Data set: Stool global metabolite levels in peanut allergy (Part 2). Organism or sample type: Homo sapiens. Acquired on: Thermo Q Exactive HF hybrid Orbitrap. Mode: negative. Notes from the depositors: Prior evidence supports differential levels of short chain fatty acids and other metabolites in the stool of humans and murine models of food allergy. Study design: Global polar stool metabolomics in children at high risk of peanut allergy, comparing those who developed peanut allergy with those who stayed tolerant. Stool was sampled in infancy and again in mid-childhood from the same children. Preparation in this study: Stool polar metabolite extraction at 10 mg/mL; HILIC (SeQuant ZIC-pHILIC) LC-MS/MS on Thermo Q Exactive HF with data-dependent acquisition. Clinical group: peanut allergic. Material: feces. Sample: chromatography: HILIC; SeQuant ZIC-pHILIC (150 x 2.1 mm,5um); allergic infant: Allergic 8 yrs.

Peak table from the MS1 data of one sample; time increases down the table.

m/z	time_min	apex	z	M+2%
187.060	7.97	1.2e5	-	-
187.072	7.97	1.2e5	-	-
121.029	7.97	1.2e5	-	-
114.055	7.97	8.9e4	-	-
203.056	7.97	8.5e4	-	-
126.904	7.97	7.1e4	-	-
385.223	7.97	5.9e4	-	-
127.039	7.97	5.8e4	-	-
238.083	7.97	5.8e4	-	-
290.124	7.97	5.7e4	-	-
160.050	7.97	4.8e4	-	-
261.098	7.97	4.6e4	-	-
165.040	7.97	4.5e4	-	-
267.124	7.97	4.4e4	-	-
193.071	8.00	2.2e5	-	-
173.092	8.00	1.2e5	-	-
176.056	8.00	1.1e5	-	-
152.035	8.00	6.7e4	-	-
114.049	8.00	6.0e4	-	-
201.040	8.00	5.7e4	-	-
142.411	8.00	5.6e4	-	-
388.109	8.00	4.5e4	-	-
281.248	8.00	4.3e4	-	-
267.073	8.02	1.4e5	-	-
147.066	8.02	1.1e5	-	-
185.056	8.02	1.0e5	-	-
130.439	8.02	8.4e4	-	-
129.735	8.02	8.1e4	-	-
150.411	8.02	7.5e4	-	-
129.038	8.02	6.0e4	-	-
401.135	8.02	4.5e4	-	-
261.181	8.02	4.2e4	-	-
276.073	8.02	4.1e4	-	-
349.071	8.05	2.5e5	-	-
157.061	8.05	1.8e5	-	-
321.109	8.05	1.5e5	-	-
188.092	8.05	1.1e5	-	-
148.007	8.05	8.5e4	-	-
176.035	8.05	8.0e4	-	-
132.093	8.05	6.7e4	-	-
